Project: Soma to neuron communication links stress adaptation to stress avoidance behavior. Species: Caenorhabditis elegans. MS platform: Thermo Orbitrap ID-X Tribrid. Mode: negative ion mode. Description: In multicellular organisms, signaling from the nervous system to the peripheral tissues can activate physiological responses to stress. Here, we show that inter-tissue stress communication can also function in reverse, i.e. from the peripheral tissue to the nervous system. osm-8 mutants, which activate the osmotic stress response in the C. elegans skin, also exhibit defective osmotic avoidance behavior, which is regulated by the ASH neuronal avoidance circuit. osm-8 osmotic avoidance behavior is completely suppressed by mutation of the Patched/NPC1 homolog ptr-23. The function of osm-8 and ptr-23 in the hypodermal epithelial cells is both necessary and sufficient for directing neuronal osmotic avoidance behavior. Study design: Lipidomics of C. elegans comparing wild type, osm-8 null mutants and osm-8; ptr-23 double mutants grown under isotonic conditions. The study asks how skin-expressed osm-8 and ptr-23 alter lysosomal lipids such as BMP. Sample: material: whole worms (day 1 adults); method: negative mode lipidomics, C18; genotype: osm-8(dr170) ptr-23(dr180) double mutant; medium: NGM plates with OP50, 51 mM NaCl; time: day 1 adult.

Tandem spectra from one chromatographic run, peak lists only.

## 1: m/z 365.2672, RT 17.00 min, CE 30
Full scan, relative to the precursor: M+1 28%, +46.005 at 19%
# mz | int
283.265 | 1.000
365.267 | 0.311
145.941 | 0.168
58.043 | 0.150
258.219 | 0.149
206.103 | 0.145
61.047 | 0.143
59.988 | 0.139

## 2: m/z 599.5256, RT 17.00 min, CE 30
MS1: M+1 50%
# mz | int
271.553 | 1.000
559.794 | 0.964
81.317 | 0.799
81.769 | 0.797

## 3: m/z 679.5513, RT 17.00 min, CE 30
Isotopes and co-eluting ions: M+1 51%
# mz | int
89.477 | 1.000
236.595 | 0.910
397.766 | 0.881
467.158 | 0.881

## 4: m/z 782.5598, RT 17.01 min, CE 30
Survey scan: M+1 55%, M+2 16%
# mz | int
100.934 | 1.000
158.975 | 0.648
307.264 | 0.302
421.708 | 0.120
112.098 | 0.120

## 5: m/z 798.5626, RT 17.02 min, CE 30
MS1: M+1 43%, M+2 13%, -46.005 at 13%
# mz | int
269.249 | 1.000
716.565 | 0.257
309.279 | 0.227
281.250 | 0.174
337.310 | 0.108
618.593 | 0.073
717.564 | 0.069
119.035 | 0.058
101.024 | 0.057
270.251 | 0.057
88.116 | 0.054

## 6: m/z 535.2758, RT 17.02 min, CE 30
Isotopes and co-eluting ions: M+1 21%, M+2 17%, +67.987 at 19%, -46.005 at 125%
# mz | int
61.988 | 1.000
188.511 | 0.813

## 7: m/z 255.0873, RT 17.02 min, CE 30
# mz | int
87.009 | 1.000

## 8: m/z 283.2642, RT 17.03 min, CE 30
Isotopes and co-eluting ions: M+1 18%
# mz | int
283.264 | 1.000
201.025 | 0.007

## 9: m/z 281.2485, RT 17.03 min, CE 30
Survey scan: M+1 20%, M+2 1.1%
# mz | int
281.249 | 1.000
121.913 | 0.015

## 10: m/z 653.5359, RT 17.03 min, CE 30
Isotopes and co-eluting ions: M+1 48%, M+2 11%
# mz | int
132.119 | 1.000
356.505 | 0.950
83.314 | 0.883
69.190 | 0.880

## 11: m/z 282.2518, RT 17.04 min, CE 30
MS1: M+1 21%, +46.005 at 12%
# mz | int
282.252 | 1.000
62.887 | 0.086
57.990 | 0.073
276.823 | 0.073
57.931 | 0.068

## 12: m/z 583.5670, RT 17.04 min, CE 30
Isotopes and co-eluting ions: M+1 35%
# mz | int
61.988 | 1.000
157.364 | 0.950
167.373 | 0.928
125.723 | 0.889
329.875 | 0.860
278.031 | 0.791
134.738 | 0.750

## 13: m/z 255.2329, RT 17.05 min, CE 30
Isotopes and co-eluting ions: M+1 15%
# mz | int
255.233 | 1.000
173.046 | 0.007

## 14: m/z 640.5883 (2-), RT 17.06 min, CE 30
# mz | int
580.567 | 1.000
581.571 | 0.137
364.360 | 0.055
548.542 | 0.046
336.327 | 0.043
580.447 | 0.036
532.549 | 0.032
173.025 | 0.027

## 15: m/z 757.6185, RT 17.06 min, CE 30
# mz | int
307.264 | 1.000
308.268 | 0.858
295.264 | 0.108
466.328 | 0.087
467.336 | 0.082
296.268 | 0.071
281.250 | 0.046
449.323 | 0.045
282.252 | 0.036
309.271 | 0.029
448.320 | 0.026

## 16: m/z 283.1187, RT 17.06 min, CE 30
# mz | int
201.026 | 1.000

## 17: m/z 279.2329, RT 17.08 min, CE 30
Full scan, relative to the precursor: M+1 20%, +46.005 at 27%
# mz | int
279.233 | 1.000
98.642 | 0.077

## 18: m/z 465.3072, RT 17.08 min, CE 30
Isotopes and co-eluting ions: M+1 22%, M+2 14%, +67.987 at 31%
# mz | int
59.014 | 1.000
405.287 | 0.215
250.116 | 0.124
304.748 | 0.117

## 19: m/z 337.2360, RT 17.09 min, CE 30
# mz | int
255.235 | 1.000
337.237 | 0.191
91.135 | 0.180
63.377 | 0.177
50.733 | 0.175
118.794 | 0.156
51.917 | 0.150
54.692 | 0.148
92.779 | 0.141

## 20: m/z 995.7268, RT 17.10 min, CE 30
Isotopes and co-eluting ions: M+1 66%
# mz | int
995.726 | 1.000
154.027 | 0.062
110.638 | 0.052
152.473 | 0.044
148.656 | 0.042
591.269 | 0.042
170.438 | 0.039

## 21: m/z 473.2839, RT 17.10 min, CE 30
# mz | int
473.281 | 1.000
59.014 | 0.399
171.858 | 0.104
134.900 | 0.080

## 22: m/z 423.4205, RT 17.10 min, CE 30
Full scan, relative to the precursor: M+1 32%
# mz | int
423.421 | 1.000

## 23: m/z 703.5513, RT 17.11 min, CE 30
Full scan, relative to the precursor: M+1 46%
# mz | int
135.885 | 1.000
198.575 | 0.918
86.831 | 0.856
107.305 | 0.811

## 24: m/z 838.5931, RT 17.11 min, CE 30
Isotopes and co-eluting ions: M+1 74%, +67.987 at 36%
# mz | int
307.263 | 1.000
756.593 | 0.542
279.234 | 0.433
295.264 | 0.168
585.976 | 0.155
196.979 | 0.152
299.167 | 0.141

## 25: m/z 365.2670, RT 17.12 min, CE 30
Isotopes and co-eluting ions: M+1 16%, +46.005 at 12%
# mz | int
283.264 | 1.000
365.268 | 0.149
76.433 | 0.105
92.206 | 0.100

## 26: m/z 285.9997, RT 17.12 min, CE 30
# mz | int
59.014 | 1.000
53.021 | 0.174
181.798 | 0.169

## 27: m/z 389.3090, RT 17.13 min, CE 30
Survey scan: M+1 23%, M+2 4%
# mz | int
59.014 | 1.000
57.035 | 0.031
58.419 | 0.028
74.846 | 0.026
86.022 | 0.025

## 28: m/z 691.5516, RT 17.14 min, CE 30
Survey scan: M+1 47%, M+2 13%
# mz | int
224.924 | 1.000
83.253 | 0.899
166.984 | 0.888
226.778 | 0.880

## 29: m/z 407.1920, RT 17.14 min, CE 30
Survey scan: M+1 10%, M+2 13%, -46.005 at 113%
# mz | int
59.014 | 1.000
98.176 | 0.838
137.912 | 0.766
407.198 | 0.734
79.865 | 0.692
67.830 | 0.683
82.438 | 0.659

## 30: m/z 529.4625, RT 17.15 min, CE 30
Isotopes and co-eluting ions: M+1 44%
# mz | int
529.463 | 1.000
59.014 | 0.131
252.307 | 0.103
70.968 | 0.096
451.937 | 0.087

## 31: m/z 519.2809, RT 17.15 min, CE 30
# mz | int
59.014 | 1.000
270.556 | 0.639
90.218 | 0.588
112.015 | 0.500
95.485 | 0.480

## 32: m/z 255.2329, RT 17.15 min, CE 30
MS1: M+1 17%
# mz | int
255.233 | 1.000
87.009 | 0.006

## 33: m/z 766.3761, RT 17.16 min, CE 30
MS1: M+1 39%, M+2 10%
# mz | int
141.017 | 1.000
89.068 | 0.297
681.448 | 0.291
143.035 | 0.279
396.144 | 0.258

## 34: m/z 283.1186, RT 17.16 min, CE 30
# mz | int
201.024 | 1.000

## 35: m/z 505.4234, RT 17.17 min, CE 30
# mz | int
423.418 | 1.000
117.103 | 0.446
66.449 | 0.402
67.435 | 0.390
70.689 | 0.367

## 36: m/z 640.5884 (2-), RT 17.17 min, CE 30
# mz | int
1078.244 | 1.000
580.572 | 0.947
1212.057 | 0.734
159.054 | 0.716
245.402 | 0.709

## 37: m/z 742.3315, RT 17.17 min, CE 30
# mz | int
281.249 | 1.000
295.264 | 0.391
478.330 | 0.081
460.320 | 0.043
464.315 | 0.032
140.012 | 0.021

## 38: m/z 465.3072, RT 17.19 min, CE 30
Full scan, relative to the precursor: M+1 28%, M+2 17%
# mz | int
59.014 | 1.000
405.287 | 0.381
169.810 | 0.187
271.110 | 0.165

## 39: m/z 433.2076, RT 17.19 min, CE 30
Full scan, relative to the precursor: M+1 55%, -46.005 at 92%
# mz | int
59.014 | 1.000
244.977 | 0.505
87.009 | 0.470
116.946 | 0.379
384.012 | 0.317
77.042 | 0.314
97.065 | 0.310
95.108 | 0.276

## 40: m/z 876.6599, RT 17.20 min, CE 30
# mz | int
802.652 | 1.000
168.043 | 0.596
209.156 | 0.521
283.264 | 0.436
490.013 | 0.183
95.879 | 0.171
412.929 | 0.167
136.850 | 0.152

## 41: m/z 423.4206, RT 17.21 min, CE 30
# mz | int
423.423 | 1.000
358.749 | 0.079
306.175 | 0.077
172.115 | 0.075
78.107 | 0.075

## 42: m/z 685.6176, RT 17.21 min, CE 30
# mz | int
625.592 | 1.000
624.586 | 0.148
383.373 | 0.114
395.372 | 0.088
382.368 | 0.087
394.370 | 0.080
253.217 | 0.062
623.582 | 0.062
626.596 | 0.059
340.331 | 0.054
339.332 | 0.042
254.220 | 0.042
589.577 | 0.034
607.585 | 0.032
381.359 | 0.031
577.565 | 0.029
593.570 | 0.024

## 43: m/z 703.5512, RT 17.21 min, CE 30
# mz | int
622.578 | 1.000
78.919 | 0.838
80.917 | 0.667
351.093 | 0.495
153.809 | 0.492
311.333 | 0.462
238.995 | 0.452

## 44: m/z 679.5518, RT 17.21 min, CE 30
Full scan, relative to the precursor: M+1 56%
# mz | int
133.240 | 1.000
197.546 | 0.907

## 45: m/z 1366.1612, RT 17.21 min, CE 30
# mz | int
281.249 | 1.000
743.579 | 0.267
742.575 | 0.261
282.252 | 0.244
295.264 | 0.188
478.331 | 0.073
296.267 | 0.059
460.321 | 0.034
479.337 | 0.034
744.585 | 0.027

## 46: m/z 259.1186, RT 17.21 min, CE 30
# mz | int
87.009 | 1.000
59.014 | 0.812
259.121 | 0.698
70.043 | 0.414

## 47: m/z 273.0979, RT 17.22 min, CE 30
# mz | int
59.014 | 1.000
213.078 | 0.876
273.100 | 0.800

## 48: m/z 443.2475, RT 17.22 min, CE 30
# mz | int
359.153 | 1.000
427.217 | 0.585
59.014 | 0.172
224.116 | 0.128

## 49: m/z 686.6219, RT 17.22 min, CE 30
# mz | int
626.597 | 1.000
625.588 | 0.134
624.584 | 0.105
395.372 | 0.086
383.373 | 0.081
254.221 | 0.079
382.365 | 0.078
384.376 | 0.065
396.377 | 0.063
253.217 | 0.051
340.328 | 0.049
627.606 | 0.049
590.585 | 0.048
394.370 | 0.043
381.356 | 0.031
339.330 | 0.029

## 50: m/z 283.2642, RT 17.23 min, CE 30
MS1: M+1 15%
# mz | int
283.264 | 1.000
201.025 | 0.006

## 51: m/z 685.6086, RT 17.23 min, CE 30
# mz | int
625.592 | 1.000
624.588 | 0.153
395.372 | 0.088
383.372 | 0.085
382.367 | 0.074
623.582 | 0.061
253.217 | 0.060
626.597 | 0.058
394.370 | 0.047
589.577 | 0.043
340.331 | 0.042
607.584 | 0.031
381.358 | 0.031
254.222 | 0.030
339.333 | 0.029
577.569 | 0.027

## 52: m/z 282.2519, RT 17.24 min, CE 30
# mz | int
282.252 | 1.000
122.922 | 0.074
116.847 | 0.072
95.043 | 0.070

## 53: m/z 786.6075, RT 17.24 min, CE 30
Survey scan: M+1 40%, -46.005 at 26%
# mz | int
100.934 | 1.000
118.993 | 0.627
161.046 | 0.596
162.983 | 0.514
627.111 | 0.499
86.865 | 0.436
318.841 | 0.430

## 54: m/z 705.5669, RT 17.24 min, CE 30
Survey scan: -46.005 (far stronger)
# mz | int
83.025 | 1.000
112.986 | 0.069
126.634 | 0.060
171.611 | 0.056
230.336 | 0.056

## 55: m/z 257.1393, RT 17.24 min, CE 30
# mz | int
257.140 | 1.000
118.924 | 0.484

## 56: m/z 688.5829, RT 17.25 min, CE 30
# mz | int
160.836 | 1.000
166.998 | 0.872
184.347 | 0.724

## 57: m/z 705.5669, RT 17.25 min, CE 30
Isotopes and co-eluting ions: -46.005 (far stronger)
# mz | int
83.025 | 1.000
623.584 | 0.390
80.917 | 0.313
158.975 | 0.204
151.891 | 0.197
83.019 | 0.191

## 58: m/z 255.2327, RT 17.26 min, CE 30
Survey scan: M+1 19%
# mz | int
255.233 | 1.000
87.009 | 0.006

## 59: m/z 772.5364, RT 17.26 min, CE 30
# mz | int
281.249 | 1.000
148.952 | 0.683
253.217 | 0.376
311.296 | 0.350
339.326 | 0.105
267.235 | 0.070
295.266 | 0.065
282.252 | 0.056
140.012 | 0.052
196.038 | 0.051
281.209 | 0.038
325.315 | 0.038
309.280 | 0.035
508.344 | 0.030
410.468 | 0.024

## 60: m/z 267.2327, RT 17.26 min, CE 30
# mz | int
267.233 | 1.000
95.075 | 0.051

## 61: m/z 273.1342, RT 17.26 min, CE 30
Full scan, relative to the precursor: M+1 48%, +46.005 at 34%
# mz | int
59.014 | 1.000
213.078 | 0.970
87.009 | 0.576
273.134 | 0.490
224.055 | 0.420
87.095 | 0.415
99.046 | 0.395

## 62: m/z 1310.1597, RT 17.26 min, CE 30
# mz | int
230.292 | 1.000
1006.902 | 0.981
518.415 | 0.977

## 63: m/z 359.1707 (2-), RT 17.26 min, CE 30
# mz | int
103.893 | 1.000
478.335 | 0.884
632.794 | 0.809
100.117 | 0.777
580.529 | 0.759
151.387 | 0.703

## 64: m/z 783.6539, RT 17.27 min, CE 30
# mz | int
100.934 | 1.000
158.975 | 0.679
101.934 | 0.263
159.976 | 0.196
159.066 | 0.061
97.066 | 0.042
115.921 | 0.023
159.030 | 0.021

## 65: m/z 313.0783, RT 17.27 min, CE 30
# mz | int
91.022 | 1.000
59.014 | 0.234
261.114 | 0.061

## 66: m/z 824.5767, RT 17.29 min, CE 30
# mz | int
281.249 | 1.000
742.578 | 0.270
304.237 | 0.178
303.234 | 0.156
295.265 | 0.139
201.077 | 0.120
478.328 | 0.111
281.285 | 0.095
125.061 | 0.069
211.795 | 0.061

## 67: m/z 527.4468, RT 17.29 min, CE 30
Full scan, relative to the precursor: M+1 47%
# mz | int
527.448 | 1.000
58.606 | 0.069
121.030 | 0.061
217.360 | 0.054
189.121 | 0.050
129.779 | 0.050
179.680 | 0.045
66.605 | 0.043
180.708 | 0.043

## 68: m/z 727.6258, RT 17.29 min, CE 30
# mz | int
283.264 | 1.000
255.233 | 0.948
163.060 | 0.162
281.248 | 0.139
284.268 | 0.083
727.628 | 0.061
256.237 | 0.056
685.617 | 0.054
283.224 | 0.052
279.236 | 0.025
378.118 | 0.024
147.036 | 0.023
378.179 | 0.021

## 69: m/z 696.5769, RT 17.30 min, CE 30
# mz | int
84.435 | 1.000
176.513 | 0.985
150.308 | 0.974
110.722 | 0.871

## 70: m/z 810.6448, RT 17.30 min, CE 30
# mz | int
305.250 | 1.000
143.072 | 0.800
281.249 | 0.645
393.070 | 0.344
187.062 | 0.312
354.665 | 0.305
301.083 | 0.290

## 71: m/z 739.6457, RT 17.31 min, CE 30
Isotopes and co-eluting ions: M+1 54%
# mz | int
83.025 | 1.000
112.987 | 0.666
645.383 | 0.596
498.569 | 0.517
152.996 | 0.504
171.812 | 0.486
100.944 | 0.484

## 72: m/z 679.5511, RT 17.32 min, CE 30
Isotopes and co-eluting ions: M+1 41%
# mz | int
349.154 | 1.000
94.959 | 0.933
496.942 | 0.840
92.012 | 0.832

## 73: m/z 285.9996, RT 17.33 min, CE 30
# mz | int
59.014 | 1.000
60.646 | 0.269
60.650 | 0.219
56.214 | 0.210

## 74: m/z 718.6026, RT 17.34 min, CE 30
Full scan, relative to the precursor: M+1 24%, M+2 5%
# mz | int
269.248 | 1.000
88.732 | 0.136
205.639 | 0.134
108.791 | 0.127
139.621 | 0.124
